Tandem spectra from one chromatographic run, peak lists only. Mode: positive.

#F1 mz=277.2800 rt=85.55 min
[
146.090[999]
132.161[360]
259.131[161]
217.218[91]
220.252[89]
260.169[63]
203.037[58]
180.224[57]
235.184[51]
231.246[35]
219.052[33]
218.075[28]
192.941[28]
178.198[28]
221.144[27]
195.144[22]
161.164[21]
151.122[19]
249.188[19]
147.003[18]
201.204[18]
179.135[16]
165.143[15]
189.183[13]
123.143[12]
97.136[12]
199.022[11]
149.021[10]
136.085[10]
]

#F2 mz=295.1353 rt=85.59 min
[
238.226[999]
277.259[646]
196.182[421]
278.276[300]
181.191[241]
180.182[235]
140.114[176]
235.260[101]
182.160[98]
138.182[80]
178.199[71]
237.242[64]
220.266[60]
259.281[48]
253.103[46]
249.203[41]
179.165[39]
236.189[38]
156.174[35]
197.149[34]
221.203[33]
238.987[31]
254.122[26]
163.158[25]
165.173[24]
193.217[23]
251.233[20]
267.234[18]
169.197[18]
159.197[17]
166.151[16]
233.201[16]
211.247[14]
207.250[14]
222.168[13]
98.106[12]
]

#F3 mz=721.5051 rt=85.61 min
[
703.748[999]
595.402[518]
636.274[517]
184.094[451]
702.893[319]
661.563[285]
704.745[271]
597.682[224]
662.624[217]
575.810[176]
660.770[156]
679.599[152]
580.688[150]
551.466[149]
685.400[147]
677.580[143]
533.339[138]
663.624[133]
464.568[132]
606.620[130]
437.267[107]
349.100[107]
710.083[103]
637.279[102]
469.363[101]
692.123[97]
408.753[93]
505.534[92]
678.542[89]
647.394[89]
591.415[85]
578.700[77]
553.461[73]
491.542[72]
589.760[71]
623.676[71]
]

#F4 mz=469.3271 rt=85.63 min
[
451.487[999]
452.500[716]
409.301[636]
450.424[330]
385.104[316]
329.261[313]
427.242[296]
213.040[273]
411.253[235]
410.372[192]
433.308[116]
460.329[110]
387.215[107]
370.204[106]
461.268[102]
157.121[98]
384.084[98]
383.155[95]
423.333[94]
313.221[93]
337.283[90]
326.086[86]
338.960[77]
368.295[75]
269.071[74]
395.316[70]
406.817[68]
281.272[63]
351.318[61]
369.281[59]
354.327[58]
125.095[57]
330.216[53]
453.281[52]
275.109[51]
365.092[51]
]

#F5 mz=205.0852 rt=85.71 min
[
148.934[999]
163.006[434]
187.142[352]
163.978[241]
105.119[157]
177.187[111]
176.176[95]
104.091[88]
157.157[69]
145.160[66]
121.107[45]
162.167[37]
111.076[26]
143.038[24]
146.886[22]
]

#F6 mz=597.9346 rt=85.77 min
[
580.622[999]
579.545[966]
581.574[778]
513.207[631]
538.565[459]
537.562[364]
553.569[231]
539.448[208]
589.543[205]
509.951[164]
440.474[159]
466.374[155]
540.382[152]
554.626[128]
588.831[128]
521.649[128]
535.574[128]
462.468[124]
341.291[120]
523.229[102]
367.293[101]
469.203[101]
485.424[100]
570.568[99]
541.323[92]
404.826[90]
486.278[89]
426.319[86]
451.482[86]
449.383[84]
387.152[81]
263.073[81]
555.478[80]
483.242[79]
453.206[74]
482.049[70]
]

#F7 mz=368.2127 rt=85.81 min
[
132.159[999]
350.357[106]
310.219[47]
308.109[45]
351.296[41]
326.309[30]
309.130[20]
292.966[17]
311.176[14]
283.278[13]
349.387[12]
]

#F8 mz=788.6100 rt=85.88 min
[
184.080[999]
603.733[578]
552.749[402]
770.741[167]
771.818[110]
728.796[109]
704.123[105]
185.107[89]
703.216[88]
730.605[74]
729.674[49]
745.671[49]
752.688[47]
753.753[44]
769.839[40]
731.625[40]
725.227[38]
504.436[37]
531.505[36]
741.626[36]
728.125[36]
506.439[35]
690.821[32]
564.474[28]
605.491[26]
643.630[26]
553.939[23]
647.714[23]
669.276[23]
688.823[23]
559.416[21]
659.081[20]
755.658[20]
742.893[19]
707.698[19]
754.624[18]
]

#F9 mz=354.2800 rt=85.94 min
[
103.045[999]
175.096[658]
118.129[383]
337.266[358]
336.378[101]
294.352[15]
295.318[14]
318.283[13]
296.112[11]
119.072[10]
311.692[10]
]

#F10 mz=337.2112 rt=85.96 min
[
319.286[999]
320.335[163]
301.333[160]
277.197[142]
291.305[131]
179.119[121]
279.204[117]
249.073[92]
211.151[55]
293.295[54]
239.293[49]
265.320[49]
219.202[42]
226.275[41]
109.102[40]
309.110[39]
234.006[37]
252.141[33]
295.308[32]
183.185[31]
197.878[31]
264.031[29]
233.288[28]
292.157[27]
280.288[26]
267.137[25]
97.121[25]
229.128[25]
307.065[23]
259.276[22]
268.329[21]
139.166[20]
138.084[20]
154.053[19]
247.266[19]
133.071[18]
]

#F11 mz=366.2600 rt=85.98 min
[
348.410[999]
349.350[369]
306.263[360]
281.210[204]
309.153[178]
154.195[174]
308.287[162]
307.342[140]
240.241[105]
282.290[105]
292.237[99]
171.203[81]
330.289[81]
294.210[80]
305.266[79]
226.189[71]
280.260[68]
212.115[66]
320.277[66]
263.243[64]
324.293[57]
219.049[56]
321.162[54]
291.246[52]
322.193[52]
262.230[52]
223.170[49]
303.243[49]
248.274[47]
203.121[45]
137.103[44]
225.193[44]
221.177[43]
241.870[42]
218.091[37]
235.173[36]
]

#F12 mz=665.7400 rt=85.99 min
[
665.734[999]
352.393[112]
646.721[50]
353.396[43]
647.725[40]
356.389[12]
]

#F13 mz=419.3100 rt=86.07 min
[
360.838[999]
149.023[409]
378.846[49]
359.828[38]
359.045[29]
140.104[23]
109.101[22]
335.829[21]
375.228[20]
106.895[19]
168.986[18]
401.350[17]
123.116[17]
339.194[16]
244.829[16]
317.018[15]
94.867[15]
]

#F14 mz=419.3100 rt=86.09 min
[
275.182[999]
127.120[538]
293.185[368]
401.476[290]
85.099[192]
149.038[147]
359.136[79]
361.106[58]
363.255[37]
359.989[27]
279.213[27]
375.352[27]
378.334[26]
383.377[24]
167.095[22]
286.184[21]
193.134[20]
362.281[20]
377.330[18]
358.226[18]
221.264[16]
195.009[16]
263.167[15]
391.296[15]
256.274[15]
332.027[15]
137.091[14]
411.017[13]
341.375[13]
297.033[13]
303.219[13]
376.402[12]
239.174[12]
331.363[12]
337.250[12]
140.113[11]
]

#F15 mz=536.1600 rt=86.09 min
[
299.061[999]
281.050[511]
149.044[462]
417.856[407]
415.035[347]
476.869[287]
344.975[266]
167.055[212]
359.027[148]
320.918[123]
223.063[108]
358.843[100]
221.084[87]
239.094[69]
341.017[62]
451.861[62]
302.908[56]
322.914[56]
225.043[49]
392.849[41]
434.857[33]
326.965[32]
433.850[27]
304.903[26]
261.905[25]
355.067[24]
476.757[18]
279.915[17]
263.900[14]
283.030[14]
123.117[13]
109.101[13]
435.870[13]
375.843[13]
503.108[12]
95.085[12]
]

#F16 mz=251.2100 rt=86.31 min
[
154.142[999]
233.209[339]
194.161[326]
179.190[208]
234.251[189]
191.142[163]
124.165[136]
153.161[110]
180.157[77]
193.161[66]
209.191[58]
192.207[48]
117.139[47]
175.117[45]
140.114[34]
194.978[29]
208.185[29]
134.138[27]
132.138[23]
215.202[20]
207.163[17]
141.116[15]
125.138[14]
163.123[12]
121.129[12]
168.169[11]
155.174[11]
]

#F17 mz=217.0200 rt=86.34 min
[
157.193[999]
199.133[753]
158.094[563]
176.051[319]
173.174[302]
156.134[274]
155.078[222]
174.099[117]
131.163[68]
187.150[64]
85.112[63]
200.132[59]
115.142[58]
141.102[58]
171.092[54]
185.228[54]
143.185[53]
109.028[51]
160.156[50]
125.126[48]
111.105[45]
180.171[25]
143.918[18]
98.018[13]
133.144[13]
119.098[10]
]

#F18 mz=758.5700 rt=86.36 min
[
184.080[999]
281.067[360]
503.147[345]
740.877[245]
429.167[137]
741.745[111]
341.148[89]
673.404[74]
700.910[73]
355.041[63]
504.223[59]
739.901[54]
698.451[53]
723.699[51]
699.528[44]
617.750[43]
430.175[39]
392.430[34]
283.344[27]
415.077[27]
281.990[27]
299.051[26]
715.624[25]
266.729[25]
714.813[24]
674.313[23]
612.504[23]
364.288[21]
626.783[17]
506.485[17]
670.177[16]
713.625[14]
575.630[14]
686.703[13]
552.854[13]
604.671[13]
]

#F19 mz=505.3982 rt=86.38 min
[
487.483[999]
447.295[285]
497.177[284]
445.373[251]
488.486[196]
469.425[160]
463.486[131]
416.947[118]
421.162[113]
420.395[90]
489.217[80]
281.248[78]
343.215[78]
431.496[68]
283.153[67]
443.535[62]
423.438[58]
311.261[57]
365.450[56]
462.793[54]
448.542[52]
290.786[52]
363.270[52]
179.087[51]
496.382[50]
155.180[48]
362.152[47]
374.242[47]
476.758[44]
332.379[44]
387.249[44]
461.827[42]
373.312[42]
434.117[41]
309.790[41]
460.364[41]
]

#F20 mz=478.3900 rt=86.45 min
[
419.851[999]
360.838[636]
322.914[424]
263.900[184]
304.904[163]
281.911[117]
418.854[70]
167.994[47]
437.861[46]
109.101[38]
102.126[34]
123.118[31]
107.967[31]
394.840[30]
359.830[28]
95.085[27]
334.358[27]
377.338[26]
415.989[25]
317.119[25]
137.131[24]
451.358[24]
473.362[24]
418.052[23]
247.729[23]
435.183[23]
290.331[20]
]

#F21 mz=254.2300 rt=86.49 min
[
236.181[999]
196.183[728]
138.124[392]
197.169[334]
237.235[330]
235.223[292]
182.126[249]
181.175[219]
139.167[187]
178.158[181]
152.069[170]
194.162[164]
179.184[120]
212.142[112]
154.124[100]
195.128[95]
155.157[67]
142.133[56]
153.160[56]
180.188[54]
210.245[45]
141.116[44]
211.193[38]
169.087[32]
219.180[31]
114.141[26]
226.201[20]
222.278[16]
198.179[16]
100.122[14]
171.162[13]
168.201[12]
221.282[12]
183.178[11]
237.885[11]
]

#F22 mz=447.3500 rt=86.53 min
[
149.023[999]
235.140[129]
361.023[108]
374.245[77]
338.365[67]
209.945[60]
249.284[57]
253.086[54]
248.797[51]
]

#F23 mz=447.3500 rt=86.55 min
[
289.039[999]
141.108[642]
307.173[296]
431.173[211]
429.409[186]
430.265[132]
99.052[119]
148.979[92]
235.233[73]
389.206[62]
361.969[49]
428.773[39]
275.235[34]
438.763[24]
387.234[21]
401.331[18]
363.076[17]
335.287[17]
373.240[16]
343.187[16]
253.218[15]
365.266[14]
383.949[14]
342.344[13]
305.365[13]
360.916[12]
267.011[12]
169.165[11]
175.207[11]
137.092[11]
402.776[10]
388.263[10]
]

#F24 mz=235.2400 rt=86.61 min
[
118.104[999]
178.163[183]
138.122[182]
192.876[104]
217.153[80]
132.092[68]
153.182[56]
175.083[38]
136.108[33]
218.204[26]
179.085[20]
177.212[16]
176.082[13]
165.199[11]
191.203[11]
119.076[11]
149.918[10]
152.160[10]
]

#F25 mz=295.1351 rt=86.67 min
[
238.264[999]
277.278[828]
278.312[381]
196.164[360]
180.152[250]
140.140[156]
237.199[130]
182.222[112]
235.295[89]
267.322[76]
253.314[70]
195.228[68]
155.098[46]
261.276[41]
221.252[39]
179.104[38]
193.151[34]
239.279[33]
207.178[30]
171.215[29]
236.175[28]
279.049[26]
263.301[22]
209.252[22]
163.204[21]
232.245[20]
161.149[19]
109.127[18]
254.201[17]
249.189[16]
99.131[16]
219.162[16]
225.121[16]
149.092[15]
234.231[12]
95.127[12]
]

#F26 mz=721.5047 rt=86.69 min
[
703.804[999]
595.392[545]
597.576[500]
636.242[499]
184.091[444]
704.655[420]
703.149[350]
661.834[318]
661.091[274]
580.626[274]
677.625[218]
637.182[190]
663.559[188]
662.588[179]
686.559[159]
679.734[151]
464.367[145]
603.713[141]
633.598[127]
463.380[124]
647.683[124]
482.527[119]
678.637[119]
589.746[114]
301.161[114]
685.619[113]
676.521[100]
577.527[99]
493.393[97]
575.739[92]
625.364[88]
551.485[87]
618.400[83]
469.308[80]
600.812[77]
659.980[76]
]

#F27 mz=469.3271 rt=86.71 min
[
451.490[999]
409.225[501]
452.416[448]
411.280[420]
385.323[372]
427.310[290]
410.307[201]
213.100[198]
329.282[191]
384.316[184]
330.191[162]
387.098[149]
450.659[141]
412.141[130]
391.329[110]
425.409[104]
433.498[99]
351.422[93]
313.332[88]
383.315[80]
369.990[78]
363.038[76]
377.278[75]
325.332[71]
426.245[71]
453.205[66]
339.310[62]
441.496[60]
221.229[56]
388.349[56]
353.267[55]
337.216[55]
365.216[54]
297.333[54]
253.223[54]
338.214[52]
]

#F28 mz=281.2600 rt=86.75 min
[
263.198[999]
224.185[583]
181.163[501]
207.063[485]
264.223[392]
238.247[338]
180.186[323]
245.234[270]
182.130[243]
206.107[220]
221.178[210]
167.178[161]
223.214[124]
209.218[121]
141.131[106]
222.147[86]
140.104[84]
151.088[77]
166.200[73]
205.108[69]
235.243[65]
179.220[60]
155.193[60]
239.246[52]
150.076[47]
123.121[46]
196.174[46]
127.142[41]
220.161[37]
253.241[36]
189.150[35]
149.091[34]
97.127[30]
153.186[28]
208.113[25]
183.132[24]
]

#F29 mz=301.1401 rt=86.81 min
[
283.226[999]
240.301[393]
241.166[353]
244.209[334]
171.099[289]
259.200[258]
284.231[236]
243.056[204]
255.249[194]
129.082[174]
245.215[166]
140.164[142]
245.926[136]
231.044[136]
214.051[131]
151.196[117]
219.082[116]
189.035[108]
282.284[95]
218.259[92]
133.136[81]
205.212[74]
216.053[73]
153.015[61]
173.087[51]
221.153[51]
268.269[45]
266.168[44]
212.229[43]
272.210[39]
184.169[36]
162.031[34]
292.757[33]
197.122[31]
211.208[29]
204.218[28]
]

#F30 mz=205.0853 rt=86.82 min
[
149.053[999]
163.021[777]
164.121[711]
147.001[459]
135.153[318]
188.182[259]
145.154[237]
187.191[150]
161.173[129]
150.116[125]
148.159[119]
177.182[110]
109.000[98]
104.107[96]
146.105[95]
176.075[39]
190.075[36]
]

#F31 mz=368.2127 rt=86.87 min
[
132.103[999]
350.336[119]
351.279[45]
340.415[31]
349.318[23]
326.324[23]
308.280[22]
310.053[18]
333.345[16]
283.082[15]
311.084[14]
155.081[12]
309.162[11]
290.271[10]
322.271[10]
]

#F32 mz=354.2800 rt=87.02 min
[
103.062[999]
175.091[591]
337.205[359]
118.112[348]
336.322[85]
294.226[22]
335.215[18]
318.302[16]
296.201[16]
267.027[14]
237.195[10]
295.201[10]
]

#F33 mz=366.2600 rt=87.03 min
[
154.119[999]
268.298[314]
348.215[306]
291.112[256]
95.085[245]
338.348[217]
256.131[216]
341.995[192]
128.935[183]
]

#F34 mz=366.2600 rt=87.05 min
[
348.334[999]
349.333[465]
306.195[341]
324.296[256]
154.107[240]
268.326[182]
308.279[173]
309.128[145]
321.793[145]
323.084[133]
350.095[113]
338.295[70]
155.062[66]
278.168[65]
237.288[56]
332.215[56]
282.310[54]
235.294[53]
239.199[52]
303.312[51]
292.236[44]
225.222[43]
336.956[42]
254.972[39]
287.360[38]
334.238[38]
304.186[36]
199.832[35]
209.246[33]
148.038[32]
290.268[32]
296.301[32]
293.019[32]
294.309[31]
335.190[30]
189.194[28]
]

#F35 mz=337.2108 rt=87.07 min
[
319.291[999]
277.179[349]
320.331[227]
279.203[139]
253.158[129]
301.308[118]
291.343[88]
238.203[87]
275.275[84]
252.182[83]
178.918[80]
309.294[72]
234.108[70]
267.253[63]
183.204[57]
280.329[54]
265.238[48]
278.296[47]
225.220[45]
295.219[42]
293.335[38]
296.336[38]
287.312[37]
245.246[37]
221.164[36]
189.234[33]
251.234[33]
209.256[33]
123.124[32]
219.182[31]
151.172[30]
140.138[29]
292.258[29]
223.215[28]
113.083[27]
167.209[27]
]

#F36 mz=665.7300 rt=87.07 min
[
665.734[999]
352.393[110]
646.720[56]
353.396[39]
647.724[37]
356.387[15]
]

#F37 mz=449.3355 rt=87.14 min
[
431.351[999]
389.300[240]
391.349[173]
432.347[140]
365.278[99]
413.387[97]
364.251[85]
403.400[81]
291.293[64]
386.461[63]
433.281[62]
361.262[61]
363.330[57]
392.330[57]
350.351[48]
290.339[46]
339.148[44]
440.973[43]
429.281[43]
371.421[42]
407.202[41]
405.424[35]
139.107[34]
379.315[33]
360.314[33]
277.295[32]
309.291[31]
408.303[27]
440.273[27]
308.357[25]
404.331[25]
239.194[24]
281.252[23]
356.289[22]
414.081[22]
358.330[21]
]

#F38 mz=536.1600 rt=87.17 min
[
299.060[999]
149.044[500]
281.050[490]
417.855[471]
415.035[308]
344.975[264]
476.868[262]
167.055[216]
359.027[147]
320.918[145]
358.842[120]
221.083[88]
223.062[86]
322.913[72]
392.849[64]
451.861[62]
341.016[57]
239.094[56]
302.908[54]
225.042[38]
434.858[38]
261.905[29]
304.902[29]
433.849[25]
279.915[24]
435.866[20]
355.068[19]
326.964[19]
476.756[18]
263.901[16]
283.030[15]
109.100[13]
281.911[12]
374.839[11]
]

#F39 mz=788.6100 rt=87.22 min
[
184.038[999]
603.722[717]
552.753[271]
770.865[271]
771.809[130]
703.853[80]
769.915[68]
728.402[59]
752.678[52]
730.823[51]
647.525[47]
753.759[45]
185.042[43]
729.044[43]
702.686[41]
505.444[41]
759.231[37]
745.664[35]
729.774[31]
700.104[30]
506.447[26]
538.803[24]
608.729[23]
503.255[23]
531.508[22]
629.716[21]
600.533[20]
744.574[20]
441.341[19]
516.116[17]
645.593[17]
715.930[16]
773.078[16]
166.048[16]
741.436[16]
504.430[15]
]

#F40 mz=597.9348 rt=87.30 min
[
580.593[999]
581.594[799]
579.467[608]
537.712[523]
513.360[384]
539.521[329]
512.497[310]
554.531[218]
540.432[204]
522.631[125]
541.497[120]
337.279[118]
524.312[109]
428.059[107]
469.494[100]
327.875[91]
535.340[90]
493.567[88]
562.060[86]
536.257[83]
577.288[83]
457.557[80]
342.260[78]
362.247[78]
426.295[77]
576.559[77]
589.125[74]
492.502[73]
566.532[72]
518.814[71]
481.366[71]
551.324[65]
476.678[63]
355.351[63]
556.548[61]
454.438[60]
]

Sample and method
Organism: Homo sapiens
Acquired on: LTQ Orbitrap Velos
Sample: material: primary human airway epithelial cells; time: 24 h; treatment: icMERS-CoV infection; method: lipidomics LC-MS/MS positive mode, HSS T3 column, LTQ Orbitrap Velos
Title: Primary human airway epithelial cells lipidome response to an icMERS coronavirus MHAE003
